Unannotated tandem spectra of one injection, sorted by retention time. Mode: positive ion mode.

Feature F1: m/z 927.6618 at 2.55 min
927.6611 (100)

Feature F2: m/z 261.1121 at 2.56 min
201.0909 (100), 219.1015 (62), 189.0909 (46), 147.0440 (25), 186.0674 (15), 169.0647 (12), 159.0804 (11), 141.0698 (10), 261.1109 (9), 174.0675 (8), 202.0944 (8), 170.0726 (6), 131.0854 (5), 157.0645 (5), 220.1051 (4), 175.0750 (4), 191.1065 (4), 190.0940 (4), 158.0724 (4), 187.0749 (3)

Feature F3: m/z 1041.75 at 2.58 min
1041.7478 (100), 1040.7454 (86)

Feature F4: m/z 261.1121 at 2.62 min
201.0908 (100), 219.1014 (62), 189.0909 (46), 186.0673 (14), 169.0645 (11), 159.0803 (11), 141.0697 (10), 261.1116 (9), 174.0673 (8), 202.0941 (7), 170.0721 (6), 220.1047 (6), 131.0855 (5), 157.0645 (4), 191.1064 (4), 175.0752 (4), 190.0942 (3), 158.0726 (3)

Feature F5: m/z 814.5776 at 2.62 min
814.5768 (100), 114.0917 (2), 656.7606 (1), 767.8425 (1), 415.7476 (1), 96.0813 (1), 399.2862 (1), 123.0422 (1)

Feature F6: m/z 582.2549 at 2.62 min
261.1120 (100), 201.0908 (42), 219.1017 (25), 114.0912 (9), 262.1150 (9), 137.0596 (5)

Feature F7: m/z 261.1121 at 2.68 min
201.0907 (100), 219.1011 (55), 189.0908 (47), 186.0674 (15), 141.0696 (12), 261.1088 (11), 159.0804 (10), 175.0748 (10), 169.0642 (9), 174.0676 (8), 202.0944 (8), 170.0717 (6), 191.1059 (5), 131.0852 (5), 157.0644 (5), 190.0936 (4), 158.0717 (4), 220.1042 (4), 173.0963 (4)

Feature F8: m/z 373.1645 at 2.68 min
137.0595 (100), 114.0913 (59), 151.0751 (56), 253.1219 (53), 189.0907 (45), 285.1115 (42), 253.0854 (29), 157.0646 (27), 221.0598 (23), 221.0944 (21), 267.1003 (19), 225.0909 (16), 249.0907 (13), 175.0746 (11), 163.0748 (11), 129.0697 (10), 193.1010 (10), 119.0491 (9), 107.0492 (8), 193.0648 (8), 138.0628 (8), 284.1033 (8), 161.0593 (7), 272.1023 (6), 281.1173 (4), 174.0674 (4), 96.0811 (4), 95.0494 (4), 209.1646 (4), 91.0544 (3), 269.0797 (3), 161.0957 (3), 131.0490 (3), 109.0648 (3), 115.0950 (3)

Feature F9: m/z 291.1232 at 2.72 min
249.1122 (100), 231.1017 (78), 291.1236 (37), 187.0755 (32), 216.0782 (26), 159.0805 (20), 170.0726 (19), 171.0805 (13), 189.0910 (13), 204.0779 (10), 199.0751 (10), 131.0857 (8), 198.0679 (8), 161.0966 (8), 232.1049 (8), 221.1172 (8), 250.1160 (7), 143.0856 (7), 153.0699 (6), 157.0650 (5), 217.0858 (5), 129.0700 (5), 95.0860 (4), 219.1018 (4)

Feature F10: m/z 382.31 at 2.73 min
60.0563 (100), 114.0916 (34), 382.3072 (33), 212.1758 (23), 93.0703 (23), 81.0704 (19), 107.0858 (17), 135.1170 (17), 153.1272 (13), 230.1863 (13), 194.1655 (11), 228.1723 (10), 71.0498 (10), 69.0706 (8), 95.0860 (8), 109.1015 (7), 72.0561 (6), 97.0654 (6), 79.0548 (5), 291.1025 (4)

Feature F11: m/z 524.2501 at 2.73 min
193.0858 (100), 161.0596 (39), 114.0915 (13), 133.0648 (8), 194.0895 (6), 177.0540 (5), 105.0701 (5), 165.0909 (4), 149.0598 (3), 163.0387 (3)

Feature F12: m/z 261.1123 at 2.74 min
201.0908 (100), 219.1013 (58), 189.0908 (40), 186.0673 (13), 141.0696 (10), 159.0802 (10), 169.0646 (9), 174.0669 (8), 261.1086 (8), 131.0854 (6), 202.0939 (6), 220.1059 (5), 170.0719 (5), 157.0646 (5), 175.0751 (4), 191.1068 (4), 190.0946 (4), 187.0753 (3)

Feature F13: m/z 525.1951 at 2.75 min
525.1941 (100), 193.0856 (61), 114.0915 (30), 161.0593 (23), 227.0516 (22), 95.0104 (15), 194.0897 (12), 199.0574 (11), 141.0522 (10), 246.0864 (9), 133.0646 (7), 228.1593 (7), 245.0627 (4), 243.0476 (4), 301.0893 (4), 465.1720 (3), 138.0288 (3), 105.0701 (3), 154.0231 (3), 177.0546 (3), 247.0937 (2), 209.1646 (2), 185.0409 (2), 132.1019 (2), 162.0647 (2), 285.0977 (2), 183.9732 (2)

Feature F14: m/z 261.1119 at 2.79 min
201.0906 (100), 219.1011 (62), 189.0906 (45), 186.0672 (14), 169.0645 (12), 159.0802 (11), 141.0696 (11), 261.1104 (10), 174.0671 (9), 202.0938 (8), 131.0854 (7), 170.0721 (6), 157.0644 (5), 220.1046 (5), 191.1063 (5), 175.0748 (4), 190.0941 (3)

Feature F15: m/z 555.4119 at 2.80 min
114.0914 (100), 228.1588 (37), 341.2422 (18), 227.1743 (10), 245.1848 (10), 209.1638 (8), 358.2700 (8), 340.2585 (5), 96.0811 (5), 453.3432 (5), 113.1074 (4)

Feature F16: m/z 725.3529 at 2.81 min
241.0854 (100), 240.0777 (45), 253.0851 (22), 239.0698 (20), 265.0851 (8), 242.0890 (6), 135.0801 (5), 115.0389 (5)

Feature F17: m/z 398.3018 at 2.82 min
228.1703 (100), 140.1179 (77), 398.3013 (53), 114.0913 (44), 98.0967 (21), 64.0157 (21), 366.2735 (16), 60.0562 (15), 93.0702 (14), 135.1168 (14), 81.0703 (13), 72.0561 (12), 107.0855 (11), 278.2216 (11), 71.0497 (10), 109.1012 (10), 153.1274 (8), 196.1440 (7), 246.1803 (7), 110.0727 (6), 126.1025 (3), 69.0704 (3), 209.1651 (3), 322.2497 (3), 95.0858 (3), 115.0950 (3)

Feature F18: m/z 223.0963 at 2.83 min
205.0855 (100), 177.0907 (30), 223.0959 (22), 206.0889 (8), 62.0190 (6), 155.9744 (3)

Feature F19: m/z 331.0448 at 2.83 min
299.0179 (100), 316.0206 (53), 331.0442 (51), 271.0236 (13), 300.0224 (12), 114.0912 (11)

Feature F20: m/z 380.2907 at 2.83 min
380.2899 (100), 151.1113 (72), 210.1596 (56), 60.0562 (43), 81.0702 (28), 107.0857 (25), 93.0702 (23), 109.0648 (23), 64.0723 (22), 362.2797 (16), 135.1165 (14), 123.1168 (14), 69.0339 (13), 133.1010 (13), 228.1710 (13), 71.0496 (11), 109.1012 (10), 153.1270 (8), 114.0913 (8), 72.0559 (8), 69.0702 (7), 95.0856 (6), 97.0648 (6), 95.0494 (6), 192.1490 (6), 123.0805 (5), 105.0700 (3), 110.0714 (3), 67.0546 (3), 152.1143 (2), 79.0544 (2), 230.1859 (2), 111.0804 (2)

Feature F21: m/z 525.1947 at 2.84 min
525.1934 (100), 243.0834 (75), 114.0913 (25), 185.0414 (22), 246.0861 (15), 113.0208 (13), 301.0880 (11), 363.1397 (9), 228.1580 (6), 96.0181 (3), 95.0102 (3), 209.1646 (3), 465.1732 (3), 193.0851 (3), 337.8979 (3), 247.0912 (3), 244.0859 (3), 297.1757 (3), 96.9831 (2)

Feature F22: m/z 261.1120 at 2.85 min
201.0906 (100), 219.1012 (60), 189.0907 (45), 186.0672 (12), 159.0803 (10), 169.0646 (9), 261.1096 (9), 141.0697 (8), 174.0673 (8), 202.0939 (7), 170.0721 (6), 157.0645 (6), 131.0854 (5), 191.1065 (5), 220.1046 (4), 175.0750 (4), 217.1208 (4), 215.1063 (3), 187.0745 (3), 190.0943 (3), 158.0722 (3)

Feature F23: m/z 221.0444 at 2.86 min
221.0441 (100), 163.0387 (20), 206.0206 (11), 107.0493 (4), 193.0492 (4), 135.0439 (4), 165.0544 (2), 192.0413 (2), 164.0417 (1), 207.0246 (1)

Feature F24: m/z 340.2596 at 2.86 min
60.0562 (100), 128.1181 (87), 81.0703 (34), 340.2589 (32), 114.0914 (23), 135.1167 (15), 69.0704 (11), 93.0701 (8), 107.0858 (8), 272.1956 (6), 95.0858 (5), 153.1269 (5), 95.0492 (5), 280.2378 (4), 228.1590 (4), 109.1011 (3)

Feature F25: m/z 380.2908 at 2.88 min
228.1704 (100), 72.0561 (74), 107.0857 (65), 93.0702 (61), 380.2905 (43), 210.1597 (39), 60.0562 (33), 229.1738 (24), 81.0703 (21), 109.1012 (17), 135.1166 (17), 133.1009 (16), 153.1272 (16), 150.1274 (16), 79.0546 (13), 95.0858 (11), 69.0704 (10), 211.1635 (9), 67.0548 (9), 97.0649 (9), 91.0545 (9), 212.1753 (8), 71.0496 (8), 94.0734 (8), 108.0891 (7), 94.0654 (7), 192.1491 (7), 193.1339 (6), 105.0701 (6), 230.1873 (6), 121.1010 (5), 114.0912 (4), 151.1113 (4), 362.2787 (4), 123.1170 (4), 55.0548 (4)

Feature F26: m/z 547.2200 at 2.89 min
205.0469 (100), 114.0913 (27), 259.0940 (12), 293.0981 (12), 547.2143 (9), 307.1148 (8), 228.1592 (4)

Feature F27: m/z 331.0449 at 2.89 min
299.0183 (100), 331.0443 (54), 316.0208 (50), 271.0234 (15), 300.0226 (11), 315.0128 (9), 317.0247 (5)

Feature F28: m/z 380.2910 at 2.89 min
228.1705 (100), 72.0562 (62), 107.0857 (56), 93.0702 (52), 380.2906 (50), 210.1599 (33), 60.0563 (23), 109.1013 (17), 150.1277 (15), 81.0704 (14), 133.1012 (14), 95.0858 (12), 79.0546 (10), 69.0704 (10), 135.1168 (10), 192.1490 (8), 105.0700 (7), 94.0655 (7), 97.0650 (7), 91.0545 (7), 362.2804 (7), 67.0546 (5), 229.1732 (5), 193.1332 (5), 121.1010 (4), 123.1169 (3), 151.1117 (3)

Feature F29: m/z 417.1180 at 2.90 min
161.0596 (100), 192.0779 (58), 132.0569 (57), 160.0517 (39), 367.0811 (35), 207.0287 (29), 131.0490 (22), 133.0652 (14), 177.0545 (13), 175.0752 (12), 161.0236 (10), 180.0779 (9), 114.0914 (8), 191.0702 (8), 105.0702 (8), 179.0342 (7), 167.0701 (6), 162.0646 (6), 339.0862 (5), 163.0386 (5), 165.0549 (4), 179.0703 (4), 321.0763 (4), 193.0833 (4), 279.0646 (4), 151.0390 (4), 182.0938 (4), 368.0844 (4), 107.0496 (4), 133.0282 (4), 178.0620 (4), 149.0598 (4), 123.0441 (3), 209.0443 (3)

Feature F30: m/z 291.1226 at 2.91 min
249.1119 (100), 231.1014 (73), 291.1234 (35), 187.0753 (29), 216.0780 (25), 159.0803 (23), 170.0725 (17), 189.0909 (14), 131.0856 (11), 171.0804 (11), 198.0674 (10), 204.0781 (9), 199.0752 (9), 250.1156 (9), 143.0853 (9), 147.0439 (8), 232.1056 (7), 161.0958 (7), 221.1176 (7), 217.0844 (5), 188.0807 (4), 219.1013 (4), 129.0697 (4), 135.0803 (4)

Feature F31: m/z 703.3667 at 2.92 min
703.3662 (100), 351.1411 (43), 352.1454 (4), 351.1840 (2)

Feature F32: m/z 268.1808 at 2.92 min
74.0969 (100), 195.0915 (47), 268.1802 (13), 175.1229 (12)

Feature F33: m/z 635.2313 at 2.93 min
276.0969 (100), 277.1040 (36), 203.0523 (29), 425.1554 (28), 64.0596 (24), 64.0559 (18), 185.0419 (15), 114.0918 (13), 201.0366 (11), 189.0518 (7), 113.0210 (6), 193.0859 (5), 261.0731 (5), 635.2299 (5), 112.0135 (4), 202.0595 (4), 248.3149 (3), 532.6265 (3), 96.0185 (3), 289.1040 (3)

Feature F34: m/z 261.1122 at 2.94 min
201.0909 (100), 219.1015 (62), 189.0909 (42), 186.0674 (15), 261.1091 (13), 169.0645 (11), 159.0803 (10), 141.0697 (8), 174.0673 (8), 131.0856 (7), 202.0942 (6), 170.0722 (6), 157.0644 (6), 175.0746 (5), 191.1069 (3)

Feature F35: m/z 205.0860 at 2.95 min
145.0647 (100), 173.0597 (54), 117.0701 (42), 155.0603 (16), 190.0625 (11), 64.0134 (9), 205.0855 (7), 115.0543 (7), 161.0598 (6), 146.0681 (5), 174.0630 (5), 84.9601 (4)

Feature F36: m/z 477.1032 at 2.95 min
345.0600 (100), 330.0363 (19), 313.0337 (15), 314.0412 (13), 346.0634 (12), 121.0286 (4), 117.0547 (3)

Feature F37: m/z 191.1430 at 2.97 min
191.1428 (100), 133.1010 (72), 173.1321 (51), 107.0856 (48), 135.0802 (43), 109.1013 (42), 121.1011 (35), 131.0854 (29), 81.0703 (22), 149.1321 (19), 64.0673 (19), 145.1008 (17), 69.0339 (17), 137.0957 (15), 95.0860 (14), 105.0703 (14), 107.0491 (13), 149.0959 (13), 93.0699 (12), 147.1166 (11), 69.0703 (10), 121.0647 (10), 95.0494 (10), 91.0545 (10), 79.0545 (9), 119.0857 (9), 135.1168 (9), 123.0804 (9), 158.1087 (8), 67.0547 (8), 109.0649 (8), 83.0495 (7), 105.9630 (7), 163.1479 (7), 150.9510 (7), 64.0636 (7)

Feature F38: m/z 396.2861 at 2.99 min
364.2591 (100), 72.0562 (35), 114.0914 (25), 396.2858 (24), 228.1716 (23), 212.1392 (22), 109.1013 (19), 63.9130 (18), 93.0702 (15), 60.0563 (14), 107.0857 (13), 365.2625 (12), 140.1182 (10), 110.0728 (10), 133.1014 (10), 81.0705 (9), 210.1606 (9), 112.0871 (7), 137.0960 (7), 378.2747 (7), 236.1759 (6), 96.0811 (5), 346.2479 (5), 362.2788 (5), 212.1746 (5), 95.0856 (5), 135.1167 (4)

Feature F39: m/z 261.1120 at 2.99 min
201.0907 (100), 219.1012 (61), 189.0908 (43), 159.0803 (15), 186.0667 (13), 169.0647 (11), 141.0696 (11), 261.1083 (11), 202.0951 (8), 131.0854 (7), 174.0674 (7), 157.0645 (7), 175.0745 (6), 170.0722 (5), 191.1064 (5), 220.1045 (4), 173.0954 (4), 187.0729 (4), 190.0945 (3)

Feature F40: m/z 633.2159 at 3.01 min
633.2151 (100), 190.0236 (68), 335.0734 (37), 353.0833 (13), 114.0913 (6), 351.0679 (6), 409.1100 (6), 393.1141 (4), 307.0783 (4), 321.0571 (4), 321.1309 (3), 88.8627 (3), 520.6109 (3), 573.1901 (3), 555.8893 (3), 313.3766 (3), 134.8390 (3), 295.0051 (3)

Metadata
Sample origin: Euphorbiaceae
Acquired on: Q-Exactive Plus
Preparation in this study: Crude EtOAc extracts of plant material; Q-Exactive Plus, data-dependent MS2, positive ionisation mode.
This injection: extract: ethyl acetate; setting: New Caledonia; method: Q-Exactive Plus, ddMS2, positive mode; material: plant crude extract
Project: New Caledonian Euphorbiaceae part1
